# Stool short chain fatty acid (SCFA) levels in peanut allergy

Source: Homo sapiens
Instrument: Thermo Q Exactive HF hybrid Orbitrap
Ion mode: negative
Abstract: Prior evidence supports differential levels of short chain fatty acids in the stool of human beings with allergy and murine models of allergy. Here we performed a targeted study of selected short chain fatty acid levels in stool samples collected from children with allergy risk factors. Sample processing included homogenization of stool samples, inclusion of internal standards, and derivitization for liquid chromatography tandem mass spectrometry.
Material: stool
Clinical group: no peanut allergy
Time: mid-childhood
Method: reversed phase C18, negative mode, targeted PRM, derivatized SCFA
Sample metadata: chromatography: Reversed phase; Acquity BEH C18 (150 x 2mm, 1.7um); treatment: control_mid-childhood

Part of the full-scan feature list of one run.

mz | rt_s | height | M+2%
269.090 | 548 | 4.6e4 | -
367.128 | 548 | 4.5e4 | -
341.112 | 548 | 4.5e4 | -
308.100 | 548 | 4.4e4 | -
282.121 | 548 | 4.4e4 | -
261.074 | 548 | 4.3e4 | -
305.137 | 548 | 4.2e4 | -
205.092 | 548 | 4.0e4 | -
349.117 | 548 | 3.9e4 | -
231.063 | 548 | 3.8e4 | -
296.100 | 548 | 4.8e4 | -
229.109 | 548 | 4.5e4 | -
199.083 | 548 | 4.0e4 | -
202.081 | 548 | 4.0e4 | -
285.122 | 548 | 3.5e4 | -
279.121 | 548 | 4.8e4 | -
295.131 | 548 | 4.4e4 | -
349.153 | 548 | 3.8e4 | -
291.085 | 548 | 3.8e4 | -
212.983 | 549 | 4.4e4 | -
171.040 | 549 | 4.2e4 | -
322.142 | 549 | 4.5e4 | -
161.056 | 549 | 3.9e4 | -
188.067 | 550 | 4.4e4 | -
244.103 | 550 | 4.0e4 | -
277.009 | 551 | 4.6e4 | -
230.078 | 551 | 4.2e4 | -
161.065 | 551 | 4.0e4 | -
229.109 | 552 | 3.8e4 | -
241.050 | 552 | 4.3e4 | -
247.001 | 552 | 3.8e4 | -
349.117 | 553 | 4.5e4 | -
160.087 | 553 | 4.4e4 | -
225.897 | 553 | 4.0e4 | -
151.025 | 553 | 4.5e4 | -
251.090 | 553 | 4.4e4 | -
234.088 | 553 | 3.9e4 | -
220.092 | 553 | 3.8e4 | -
324.133 | 554 | 4.7e4 | -
174.086 | 554 | 4.4e4 | -
337.153 | 554 | 4.3e4 | -
209.083 | 554 | 4.3e4 | -
315.133 | 554 | 4.1e4 | -
301.142 | 554 | 3.9e4 | -
340.153 | 554 | 3.8e4 | -
213.063 | 554 | 4.4e4 | -
274.131 | 555 | 4.7e4 | -
182.093 | 555 | 4.6e4 | -
282.100 | 555 | 4.3e4 | -
364.128 | 555 | 4.2e4 | -
212.983 | 555 | 3.6e4 | -
279.121 | 556 | 4.0e4 | -
301.117 | 556 | 3.7e4 | -
263.126 | 556 | 3.5e4 | -
233.931 | 557 | 3.5e4 | -
176.023 | 557 | 4.6e4 | -
281.080 | 558 | 4.4e4 | -
322.142 | 558 | 4.2e4 | -
154.025 | 559 | 4.5e4 | -
299.101 | 559 | 4.4e4 | -
175.959 | 559 | 4.0e4 | -
203.938 | 560 | 3.7e4 | -
189.061 | 560 | 4.7e4 | -
281.127 | 560 | 4.4e4 | -
213.063 | 561 | 4.4e4 | -
349.153 | 561 | 4.3e4 | -
277.009 | 561 | 4.1e4 | -
174.086 | 561 | 4.0e4 | -
290.101 | 562 | 4.7e4 | -
170.035 | 564 | 4.5e4 | -
380.159 | 564 | 4.4e4 | -
347.086 | 565 | 4.4e4 | -
356.148 | 568 | 4.7e4 | -
238.110 | 568 | 4.7e4 | -
180.088 | 568 | 4.6e4 | -
344.111 | 569 | 4.3e4 | -
329.112 | 569 | 4.2e4 | -
383.159 | 569 | 4.2e4 | -
263.115 | 570 | 4.6e4 | -
290.101 | 570 | 4.3e4 | -
163.098 | 572 | 4.7e4 | -
212.983 | 572 | 4.0e4 | -
303.111 | 572 | 3.9e4 | -
380.159 | 573 | 4.7e4 | -
310.117 | 573 | 4.7e4 | -
229.120 | 573 | 4.6e4 | -
198.067 | 573 | 4.6e4 | -
360.133 | 573 | 4.6e4 | -
315.133 | 573 | 4.5e4 | -
151.025 | 573 | 4.3e4 | -
350.138 | 573 | 4.3e4 | -
299.101 | 573 | 4.2e4 | -
234.088 | 573 | 4.1e4 | -
168.056 | 573 | 4.0e4 | -
184.915 | 574 | 4.8e4 | -
161.011 | 574 | 4.2e4 | -
201.052 | 576 | 4.3e4 | -
349.127 | 578 | 4.1e4 | -
348.143 | 581 | 4.8e4 | -
301.117 | 584 | 4.6e4 | -
